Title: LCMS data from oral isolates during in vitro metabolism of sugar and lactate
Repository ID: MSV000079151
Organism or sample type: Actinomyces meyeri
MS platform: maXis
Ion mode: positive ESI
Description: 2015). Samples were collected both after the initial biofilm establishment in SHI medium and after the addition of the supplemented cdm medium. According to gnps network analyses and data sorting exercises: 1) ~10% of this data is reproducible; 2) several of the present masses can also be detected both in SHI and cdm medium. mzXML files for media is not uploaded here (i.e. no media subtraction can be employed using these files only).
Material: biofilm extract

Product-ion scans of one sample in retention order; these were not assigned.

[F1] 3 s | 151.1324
89.0426;0.080
105.0670;0.100
106.0649;0.095
110.0116;0.074
110.9383;0.054
110.9802;0.098
112.9534;0.067
116.0454;0.091
116.9347;0.094
118.0651;0.053
120.0782;0.050
123.0647;0.076
123.9626;0.082
129.0232;0.088
132.0025;0.091
132.0793;0.136
133.0050;0.098
134.0957;0.340
135.1045;1.000
136.1064;0.222
136.9098;0.039
137.1055;0.098
149.1188;0.073
151.1300;0.440

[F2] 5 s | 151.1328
105.0691;0.078
108.0787;0.065
109.1001;0.035
120.0806;0.086
124.0179;0.040
132.0035;0.072
134.0971;0.321
135.1037;1.000
136.1073;0.124
149.1161;0.031
151.1307;0.154

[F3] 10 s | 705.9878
136.9725;0.121
246.0662;0.121
271.0254;0.175
333.0005;0.109
443.1490;0.091
455.9977;0.105
483.9956;0.132
491.0218;0.116
513.1161;0.096
515.9330;0.139
518.4857;0.144
538.0069;0.109
542.1926;0.116
565.9227;0.114
572.0989;0.100
572.5226;0.139
573.9520;0.114
582.0251;0.191
597.0366;0.107
601.2551;0.109
602.0278;0.267
603.0181;0.123
616.0087;0.093
621.9601;0.105
622.0298;0.093
623.0178;0.114
624.2205;0.091
627.1974;0.118
642.0219;0.137
644.0099;1.000
644.4653;0.114
645.0034;0.278
645.9713;0.118
646.0142;0.175
686.1052;0.112
705.9797;0.333

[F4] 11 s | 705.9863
228.9155;0.065
324.8937;0.053
356.8403;0.047
373.8504;0.053
376.8810;0.075
389.8603;0.072
391.8669;0.053
397.9216;0.065
426.9525;0.066
436.9703;0.068
441.2992;0.051
456.3930;0.077
468.9998;0.060
479.9454;0.051
494.4056;0.070
538.1177;0.048
553.8395;0.051
568.8523;0.056
579.9560;0.051
582.0341;0.052
601.9433;0.077
604.0105;0.061
617.9761;0.048
622.0494;0.052
627.9053;0.052
641.5025;0.071
644.0078;1.000
645.0089;0.103
646.0156;0.053
648.9843;0.063
650.9732;0.063
657.9278;0.061
685.9331;0.061
686.0321;0.053
686.9551;0.050
705.9769;0.231

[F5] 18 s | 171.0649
97.9675;0.062
98.9759;0.080
99.0401;0.078
104.0189;0.067
108.9744;0.058
109.0991;0.074
110.0595;0.059
110.9821;0.064
112.0269;0.284
115.0505;0.074
117.9720;0.053
121.0352;0.061
122.0180;0.076
123.0667;0.061
128.9495;0.079
129.9538;0.068
130.9984;0.125
134.0610;0.354
134.9952;0.058
135.0623;0.076
137.0168;0.059
137.0494;0.067
140.0384;0.073
140.9538;0.078
143.0263;0.073
143.1215;0.070
146.0481;0.070
147.9785;0.058
149.0068;0.057
151.9483;0.058
152.0703;0.469
152.9982;0.058
153.0729;0.166
155.0429;0.054
169.0959;0.051
171.0630;1.000

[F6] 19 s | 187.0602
99.0559;0.150
99.9672;0.131
103.0227;0.133
105.0689;0.154
112.0297;0.399
112.9892;0.143
115.0476;0.140
127.0145;0.147
127.0436;0.121
128.0145;0.133
128.9711;0.131
131.0042;0.135
131.9485;0.133
140.0375;0.304
143.9608;0.183
144.9966;0.152
145.9279;0.119
145.9495;0.150
146.9976;0.133
149.0432;0.128
149.1200;0.154
152.9511;0.126
153.0003;0.128
155.0280;0.140
164.9825;0.257
165.0343;0.138
168.0520;0.143
169.0600;0.126
170.0860;0.124
171.0164;0.147
171.0503;0.161
178.9585;0.124
185.0443;0.145
185.0929;0.152
185.1532;0.138
187.0567;1.000

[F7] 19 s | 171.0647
103.0227;0.094
105.0730;0.031
109.0014;0.041
109.9885;0.036
110.9842;0.039
111.0807;0.042
112.0276;0.277
115.0498;0.115
121.0373;0.034
125.0261;0.047
125.0929;0.039
127.0145;0.033
127.0391;0.046
129.0660;0.075
130.0604;0.030
130.9380;0.030
131.9739;0.028
132.0334;0.042
134.0594;0.122
140.1090;0.055
143.9990;0.038
145.0780;0.035
146.9635;0.042
149.0408;0.033
150.0094;0.034
152.0695;0.106
152.9954;0.065
153.0988;0.035
160.0461;0.042
160.1066;0.041
161.0371;0.044
163.9979;0.030
165.9944;0.027
169.0519;0.038
169.0959;0.035
171.0614;1.000

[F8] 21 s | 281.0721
98.9767;0.120
112.0266;0.298
115.0500;0.493
121.0330;0.166
123.0269;0.148
125.0150;0.132
125.9937;0.118
143.9977;0.128
145.9567;0.120
149.9070;0.136
150.0435;0.124
152.9998;0.191
163.9852;0.164
169.0649;0.124
171.0053;0.231
171.0346;0.144
180.0437;0.142
189.0231;1.000
190.1255;0.128
196.9695;0.116
206.9983;0.116
207.0322;0.619
211.1420;0.130
212.0336;0.172
217.0101;0.235
217.9601;0.144
221.0886;0.136
222.0810;0.172
225.0383;0.290
247.2352;0.118
253.0867;0.177
256.9161;0.118
258.0041;0.118
264.0110;0.134
279.0620;0.136
281.0737;0.392

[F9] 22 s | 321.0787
112.9892;0.079
115.0035;0.078
115.0511;0.169
117.9957;0.086
138.0483;0.087
140.0266;0.088
145.8942;0.076
145.9904;0.076
148.9728;0.077
151.0347;0.100
159.0249;0.090
160.0445;0.263
161.0422;0.094
165.0240;0.077
171.0609;1.000
173.0232;0.149
177.0256;0.151
187.0602;0.151
189.0183;0.253
191.0487;0.087
203.0400;0.086
207.0316;0.076
208.0638;0.135
211.1709;0.077
216.0516;0.088
217.0795;0.088
253.0961;0.079
265.0759;0.079
289.0706;0.078
301.0644;0.108
301.0900;0.081
302.0334;0.079
303.0639;0.138
304.0636;0.095
305.0935;0.079
321.0773;0.204

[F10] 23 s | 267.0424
95.0641;0.082
95.0835;0.103
101.9531;0.099
104.9893;0.109
110.0373;0.099
110.0699;0.088
112.0289;0.099
113.0336;0.082
115.0507;0.100
117.0271;0.112
118.0909;0.118
122.0720;0.115
123.0760;0.176
131.0034;0.102
135.0808;0.083
136.0613;1.000
137.0447;0.086
145.0397;0.091
152.0241;0.114
152.9952;0.112
164.9884;0.091
173.0118;0.099
173.0447;0.086
176.9779;0.097
189.0140;0.151
191.0239;0.094
192.9957;0.085
193.0509;0.088
193.1133;0.094
206.0345;0.097
207.0282;0.086
214.0291;0.086
226.1448;0.086
237.1337;0.111
243.9138;0.086
257.2575;0.094

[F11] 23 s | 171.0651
96.9400;0.025
97.0850;0.025
105.0713;0.093
112.0264;0.028
112.9902;0.090
114.0032;0.031
115.0465;0.024
119.0227;0.034
123.0378;0.025
124.0755;0.054
124.1021;0.024
128.9574;0.021
130.9985;0.027
131.1066;0.022
132.0056;0.022
132.0307;0.021
133.0312;0.039
134.0589;0.123
138.9993;0.021
139.0345;0.022
141.0197;0.024
141.0442;0.033
142.0333;0.031
145.0133;0.022
146.9939;0.026
148.9825;0.021
150.0166;0.021
150.0566;0.035
150.9835;0.024
152.0715;0.115
153.0758;0.044
155.0453;0.021
157.0192;0.027
160.0562;0.023
169.0907;0.023
171.0627;1.000

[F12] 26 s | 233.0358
94.0165;0.288
98.9748;0.148
103.0231;0.602
110.0218;0.157
110.0704;0.268
112.0282;0.653
112.9909;0.376
121.0385;0.146
129.0642;0.338
131.0341;0.903
132.0311;0.164
140.0401;1.000
141.0298;0.153
143.0000;0.150
155.0806;0.288
157.0160;0.418
159.0063;0.173
161.0472;0.150
163.0345;0.150
168.0541;0.832
169.0156;0.155
171.0033;0.157
175.0265;0.239
177.0573;0.199
180.0597;0.325
185.0245;0.199
187.0257;0.215
188.1379;0.184
189.0191;0.279
200.0679;0.161
205.0354;0.343
207.0331;0.296
209.0499;0.279
211.0479;0.221
221.0487;0.177
231.0844;0.203

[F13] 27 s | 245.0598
103.0226;0.108
110.0156;0.147
110.9746;0.096
112.0271;0.199
120.0768;0.103
129.0613;0.186
130.9995;0.258
133.0116;0.115
133.0644;0.093
140.0426;0.180
147.0455;0.130
150.0239;0.130
150.0483;0.125
153.0481;0.118
155.0503;0.118
155.0949;0.121
156.9840;0.094
167.0447;0.110
167.1167;0.113
168.0577;0.228
169.0338;0.113
169.0622;0.111
173.0550;0.110
177.0301;0.120
181.0170;0.128
185.0881;0.110
187.0019;0.094
191.0046;0.098
191.9657;0.094
199.0024;0.093
200.1326;0.121
200.9979;0.101
203.1281;0.106
221.9297;0.093
224.1589;0.116
245.0565;1.000

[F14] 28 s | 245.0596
94.0143;0.070
103.0209;0.089
103.0610;0.078
110.0699;0.088
112.0313;0.114
125.0372;0.092
128.9484;0.126
129.0695;0.104
131.0358;0.077
131.1088;0.087
140.0379;0.158
142.0544;0.091
149.0140;0.072
153.0470;0.083
155.0802;0.091
162.9775;0.078
168.0562;0.131
169.0312;0.076
169.0535;0.084
170.0460;0.111
176.0551;0.073
179.0783;0.099
183.0550;0.081
185.0963;0.073
187.0046;0.076
187.0270;0.136
188.0648;0.086
189.9938;0.078
192.9072;0.092
203.0331;0.089
204.0482;0.093
221.0383;0.074
228.9925;0.081
243.0294;0.084
243.0908;0.126
245.0560;1.000

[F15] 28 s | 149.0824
88.0145;0.043
94.0404;0.033
94.0751;0.048
103.0527;0.039
105.0703;0.106
105.8905;0.036
106.0032;0.037
106.0175;0.043
115.0270;0.037
117.0206;0.042
118.9684;0.031
119.0682;0.073
120.0811;0.084
121.0526;0.068
121.0723;0.048
131.0584;0.045
131.0677;0.040
133.0300;0.031
133.0667;0.046
134.0964;0.283
135.1033;1.000
136.0400;0.037
136.1058;0.115
147.0382;0.041

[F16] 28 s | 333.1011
92.0592;0.089
98.0581;0.066
112.9891;0.100
114.0238;0.080
128.9868;0.076
140.0403;0.094
149.0116;0.076
156.9818;0.074
157.0184;0.070
159.0356;0.072
162.0084;0.068
163.0078;0.089
167.0113;0.076
170.0522;0.072
177.0070;0.138
177.0632;1.000
177.0877;0.067
178.0671;0.155
179.0730;0.070
185.1232;0.063
195.0764;0.080
197.0533;0.065
200.9939;0.075
202.9986;0.147
204.0709;0.178
205.0445;0.068
221.0461;0.074
247.0537;0.068
249.9965;0.068
250.0972;0.080
268.0835;0.067
275.0439;0.126
309.0323;0.063
331.0965;0.080
331.1530;0.073
333.0984;0.096

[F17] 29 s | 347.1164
117.0227;0.157
127.0860;0.135
129.0629;0.260
141.0352;0.148
151.0054;0.148
155.0794;0.309
156.0863;0.135
158.9803;0.152
170.0288;0.157
173.0236;0.141
173.0681;0.135
175.0372;0.150
197.0515;0.144
201.9895;0.132
205.0515;0.166
216.0603;0.168
217.0543;0.330
222.0750;0.150
231.0281;0.135
231.0825;0.150
233.0302;0.179
233.1139;0.157
235.0659;0.200
245.0221;0.135
256.0013;0.132
260.0548;0.170
271.0873;0.132
272.0223;0.139
272.0846;0.208
273.0802;0.222
290.1170;0.139
297.1043;0.235
309.2247;0.157
327.1044;0.233
345.1149;0.148
347.1131;1.000

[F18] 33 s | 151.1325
95.0539;0.091
103.0549;0.057
105.0695;0.219
106.0004;0.046
106.0682;0.054
107.0713;0.068
110.0051;0.047
110.0303;0.059
110.0948;0.067
112.9531;0.060
112.9891;0.061
116.0666;0.054
118.0627;0.071
120.0792;0.049
122.0905;0.045
131.0085;0.078
131.0723;0.064
132.0036;0.156
133.0322;0.041
134.0968;0.577
135.1037;1.000
136.1050;0.254
147.0743;0.050
148.1116;0.049
149.0989;0.061
149.1257;0.064
151.1314;0.400

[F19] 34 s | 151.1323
91.0556;0.054
103.0286;0.061
105.0704;0.245
106.0656;0.094
107.0713;0.058
107.0857;0.036
108.0828;0.033
110.0090;0.054
120.0789;0.135
121.0828;0.045
122.0993;0.052
124.0133;0.038
126.0517;0.053
130.0127;0.049
130.0694;0.036
132.0021;0.135
133.0139;0.041
133.0689;0.044
134.0965;0.329
134.9396;0.036
135.1033;1.000
136.1051;0.163
148.0656;0.035
148.1092;0.037
149.0650;0.036
151.1302;0.254

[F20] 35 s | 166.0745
103.0529;0.102
104.0655;0.098
106.0708;0.102
107.0631;0.098
109.0491;0.129
110.9862;0.079
119.0733;0.131
120.0431;0.112
120.0807;0.340
121.0482;0.089
122.0358;0.141
122.0553;0.120
124.0377;0.141
125.0661;0.098
131.0017;0.127
134.0948;0.125
135.1051;0.230
138.0763;0.089
139.0614;0.112
144.9869;0.118
146.9899;0.114
149.0723;0.110
149.1185;0.112
150.0653;0.114
150.9223;0.066
151.0462;0.131
152.0318;0.145
156.9368;0.133
162.0818;0.085
164.0029;0.133
164.0926;0.545
164.1405;0.185
166.0713;1.000

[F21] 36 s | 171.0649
91.0543;0.055
96.0777;0.048
98.0584;0.102
98.9845;0.065
99.0659;0.043
103.0590;0.046
105.0692;0.135
108.0703;0.041
109.0635;0.039
110.0468;0.040
112.9996;0.048
113.1057;0.043
120.9037;0.054
122.9518;0.037
123.0776;0.049
125.0037;0.047
125.9892;0.051
129.1020;0.046
132.0000;0.092
137.9617;0.042
139.0367;0.049
139.0837;0.041
141.0987;0.086
146.0480;0.053
150.0092;0.048
153.9346;0.043
154.9957;0.049
160.0359;0.049
164.0029;0.040
165.9994;0.039
167.0832;0.047
168.0286;0.050
168.9819;0.047
169.0391;0.122
169.0966;1.000
171.0619;0.268

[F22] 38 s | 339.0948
112.9912;0.064
113.9622;0.054
163.9959;0.056
168.0054;0.052
169.0156;0.053
169.0954;1.000
170.0573;0.057
170.0955;0.150
171.0626;0.096
173.0692;0.062
174.0249;0.058
174.0591;0.063
187.9719;0.052
189.0241;0.239
192.0015;0.062
192.9402;0.051
202.0443;0.072
202.9635;0.061
207.0321;0.129
209.9261;0.062
216.9211;0.056
225.0431;0.104
244.0566;0.054
254.0503;0.054
255.0945;0.062
264.0639;0.074
267.0786;0.062
270.0105;0.061
271.0571;0.149
275.0518;0.069
289.0696;0.247
294.0760;0.058
296.0930;0.078
300.1098;0.057
319.0809;0.064
337.0948;0.088

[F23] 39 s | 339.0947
96.0816;0.042
131.0040;0.047
168.9897;0.039
169.0964;1.000
170.0995;0.043
171.0622;0.078
171.1074;0.039
175.1399;0.051
184.9419;0.046
187.0236;0.038
189.0206;0.187
191.0805;0.081
199.0276;0.044
207.0359;0.238
231.0462;0.052
235.1267;0.055
243.0649;0.084
246.9910;0.046
248.1277;0.042
251.2125;0.043
253.0443;0.067
255.0543;0.046
261.0724;0.045
271.0594;0.181
272.0609;0.047
275.0520;0.038
277.0376;0.042
283.0254;0.041
289.0721;0.091
290.0722;0.084
299.9723;0.052
313.1073;0.044
313.1961;0.048
323.2312;0.042
337.0980;0.066
337.3177;0.046

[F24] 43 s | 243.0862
94.0171;0.066
106.0687;0.077
107.0816;0.062
120.0844;0.061
124.1108;0.053
125.0702;0.139
138.9851;0.047
139.1306;0.046
141.0361;0.066
146.9754;0.061
152.1127;0.074
153.1035;0.051
154.0728;0.052
155.9659;0.046
164.0549;0.062
165.0596;0.060
169.0491;0.072
171.0105;0.061
171.0500;0.064
181.0957;0.160
182.1055;0.078
189.0225;0.048
195.1413;0.059
196.9830;0.060
197.0056;0.057
202.0147;0.066
203.0287;0.050
205.0328;0.050
207.0335;0.060
207.1441;0.082
210.1423;0.081
211.1244;0.051
215.0374;0.068
225.0501;0.050
241.0654;0.062
243.0824;1.000

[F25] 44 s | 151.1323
91.0547;0.082
91.1031;0.049
103.0533;0.155
105.0683;0.177
106.0728;0.078
107.0466;0.059
107.0738;0.061
108.0517;0.076
108.9825;0.076
110.0078;0.067
110.9799;0.054
112.0054;0.081
112.9954;0.086
117.0635;0.057
118.0626;0.075
119.0725;0.048
120.0800;0.167
121.0742;0.056
122.0926;0.063
123.0135;0.064
132.0019;0.121
132.0286;0.057
134.0592;0.075
134.0957;0.620
134.9072;0.041
135.0552;0.066
135.1039;1.000
135.8195;0.044
136.1049;0.209
138.0879;0.096
139.0625;0.072
140.9653;0.050
149.1111;0.051
151.1302;0.639

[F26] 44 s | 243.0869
91.0499;0.053
91.0727;0.090
101.0064;0.063
101.9647;0.047
103.0225;0.074
110.1032;0.047
117.0076;0.065
118.9183;0.050
120.0801;0.061
123.0577;0.063
123.0798;0.074
143.1094;0.096
148.9872;0.061
149.0236;0.063
154.0728;0.062
163.0052;0.087
164.0691;0.068
165.9942;0.077
166.0506;0.055
169.0235;0.073
170.1063;0.083
171.9779;0.053
175.1451;0.052
180.1263;0.072
181.0968;0.223
184.0470;0.046
189.1293;0.093
198.1413;0.061
201.0062;0.054
202.1279;0.067
202.8529;0.052
222.9833;0.050
225.0979;0.060
226.0428;0.054
235.0686;0.069
243.0837;1.000

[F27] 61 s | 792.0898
130.0626;0.031
143.0380;0.035
169.0813;0.044
171.0624;1.000
172.0646;0.101
175.0854;0.079
184.0120;0.038
223.0458;0.046
225.0386;0.036
337.9612;0.037
388.8626;0.035
428.9201;0.043
448.0597;0.036
453.5571;0.035
460.9020;0.042
471.0446;0.035
493.9894;0.043
550.9906;0.034
555.9488;0.035
599.8696;0.030
609.9723;0.030
622.0323;0.043
643.0152;0.032
644.0078;0.190
644.0805;0.032
645.0031;0.049
646.0416;0.030
667.5387;0.035
689.4346;0.032

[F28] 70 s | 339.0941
147.9833;0.168
157.0441;0.143
158.9603;0.154
160.9931;0.181
162.9977;0.130
165.9636;0.159
187.0264;0.178
188.9063;0.138
189.0214;0.603
190.0294;0.135
191.9960;0.170
193.0067;0.141
194.0227;0.195
195.0330;0.162
197.0896;0.173
205.0357;0.135
207.0324;1.000
209.0074;0.149
209.0651;0.159
225.0410;0.303
245.9538;0.181
246.9754;0.149
250.9666;0.138
273.0815;0.170
274.0447;0.181
279.1418;0.143
284.0274;0.143
289.8798;0.151
293.3394;0.200
294.2366;0.143
297.0632;0.146
301.0379;0.154
314.1013;0.157
323.0167;0.138
331.2130;0.143
337.1053;0.381

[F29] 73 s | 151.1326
91.0519;0.080
92.0478;0.072
94.0616;0.072
103.0529;0.069
104.0107;0.059
105.0679;0.278
106.0722;0.146
107.0727;0.099
110.0051;0.061
118.0606;0.048
118.9640;0.048
120.0804;0.120
121.0883;0.053
123.0357;0.071
132.0024;0.059
133.0644;0.049
133.0919;0.072
134.0959;0.336
134.1779;0.033
135.1032;1.000
136.1064;0.197
137.1122;0.093
148.8707;0.036
149.0092;0.052
149.0602;0.057
149.1234;0.052
151.1287;0.245

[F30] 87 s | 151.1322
91.0538;0.099
103.0540;0.140
105.0704;0.364
107.0694;0.060
108.0725;0.069
110.0094;0.130
110.9738;0.130
111.0115;0.075
119.0205;0.131
120.0707;0.101
121.0775;0.103
121.9917;0.098
122.0956;0.117
128.9914;0.094
132.0037;0.091
132.0220;0.082
134.0951;0.538
134.9420;0.114
135.1032;1.000
136.1094;0.147
148.1120;0.075
149.1137;0.085
151.1303;0.407
